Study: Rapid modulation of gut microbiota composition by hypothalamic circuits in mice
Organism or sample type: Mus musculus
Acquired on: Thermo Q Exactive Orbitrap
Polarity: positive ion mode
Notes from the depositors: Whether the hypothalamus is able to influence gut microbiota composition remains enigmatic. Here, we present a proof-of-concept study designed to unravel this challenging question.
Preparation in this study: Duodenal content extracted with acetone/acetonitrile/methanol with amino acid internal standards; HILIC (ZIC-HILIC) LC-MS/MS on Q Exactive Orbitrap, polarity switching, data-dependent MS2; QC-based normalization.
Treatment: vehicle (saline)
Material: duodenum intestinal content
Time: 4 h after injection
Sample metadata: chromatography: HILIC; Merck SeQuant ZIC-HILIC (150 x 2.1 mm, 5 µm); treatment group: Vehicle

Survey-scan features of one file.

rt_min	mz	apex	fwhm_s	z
2.79	438.2694	7.9e4	20	-
2.79	470.2605	7.2e4	13	-
2.79	529.3292	6.8e4	16	-
2.79	526.2643	6.5e4	13	-
2.79	181.0969	5.8e4	29	-
2.79	70.0652	4.4e4	118	-
2.79	176.1134	3.8e4	69	-
2.79	502.4976	3.3e4	23	-
2.84	100.0756	1.0e6	42	-
2.84	201.1231	4.2e5	13	-
2.84	184.0602	3.9e5	20	-
2.84	718.5372	3.5e5	20	1
2.84	294.2059	2.7e5	13	-
2.84	316.1861	2.5e5	20	1
2.84	83.0397	2.4e5	36	-
2.84	189.1232	2.0e5	16	-
2.84	627.3675	1.7e5	16	1
2.84	615.4549	1.5e5	16	2
2.84	199.1075	1.4e5	13	-
2.84	84.0443	1.1e5	180	-
2.84	696.4283	1.1e5	16	-
2.84	84.0662	9.5e4	49	-
2.84	273.1440	8.7e4	13	-
2.84	403.2002	8.7e4	16	-
2.84	415.2180	7.8e4	13	-
2.84	171.1125	6.6e4	36	-
2.84	494.2564	6.2e4	29	-
2.84	83.0699	5.4e4	59	-
2.84	540.5339	5.2e4	16	-
2.84	569.3643	3.8e4	16	-
2.84	203.1388	3.7e4	33	-
2.84	222.1486	3.6e4	43	-
2.90	290.1163	1.4e6	13	-
2.90	325.2115	9.6e5	13	-
2.90	74.0964	8.9e5	95	-
2.90	145.0316	6.1e5	13	-
2.90	84.0573	5.9e5	13	-
2.90	229.1180	5.3e5	20	-
2.90	661.3546	4.6e5	13	-
2.90	326.1341	4.3e5	10	-
2.90	83.0582	3.9e5	23	-
2.90	428.2496	2.7e5	20	1
2.90	165.0619	2.7e5	16	-
2.90	327.1001	2.6e5	13	-
2.90	675.3333	2.5e5	16	1
2.90	431.2316	2.5e5	13	-
2.90	114.0371	2.2e5	13	-
2.90	60.0810	2.0e5	138	-
2.90	116.0527	2.0e5	16	-
2.90	203.1024	1.9e5	16	-
2.90	163.0557	1.8e5	13	-
2.90	175.1073	1.3e5	16	-
2.90	122.0269	1.1e5	13	-
2.90	212.0914	1.1e5	20	-
2.90	228.1226	1.1e5	13	-
2.90	148.0417	8.0e4	10	-
2.90	467.2491	7.6e4	10	-
2.90	106.0525	7.0e4	43	-
2.90	122.0599	6.2e4	20	-
2.90	474.2552	5.7e4	23	-
2.90	420.2218	5.3e4	26	-
2.90	226.1646	4.8e4	53	-
2.90	358.1964	4.3e4	16	-
2.90	130.5332	3.5e4	29	-
2.90	460.2203	3.5e4	20	-
2.95	151.0750	7.5e4	13	-
2.95	239.1486	4.1e4	56	-
2.95	95.0564	4.0e4	115	-
3.01	233.1129	6.6e5	13	-
3.01	272.1600	5.7e5	16	-
3.01	210.1486	4.5e5	13	-
3.01	343.1969	3.4e5	19	1
3.01	120.0654	3.4e5	16	-
3.01	147.0763	1.9e5	19	-
3.01	371.1917	1.8e5	13	-
3.01	243.1335	8.5e4	29	-
3.01	504.2778	7.0e4	13	-
3.01	83.0723	5.6e4	23	-
3.01	575.3355	4.7e4	19	-
3.06	360.3616	1.6e6	10	-
3.06	208.0602	8.1e5	16	-
3.06	215.1025	4.6e5	19	-
3.06	91.0517	2.7e5	16	-
3.06	286.1758	2.2e5	16	-
3.06	66.0340	1.7e5	190	-
3.06	126.0549	1.7e5	19	-
3.06	375.1290	1.4e5	16	-
3.06	458.2602	1.2e5	16	-
3.06	642.3264	1.0e5	13	-
3.06	198.0760	9.1e4	32	-
3.06	81.0256	4.4e4	26	-
3.06	195.0876	4.4e4	19	-
3.11	137.0457	7.8e5	16	-
3.11	318.3151	5.6e5	10	-
3.11	83.0812	4.3e5	29	-
3.11	91.0497	1.5e5	13	-
3.11	83.0679	6.0e4	42	-
3.17	76.0735	1.3e6	10	-
3.17	276.2683	1.1e6	10	-
3.17	134.0954	8.9e5	10	-
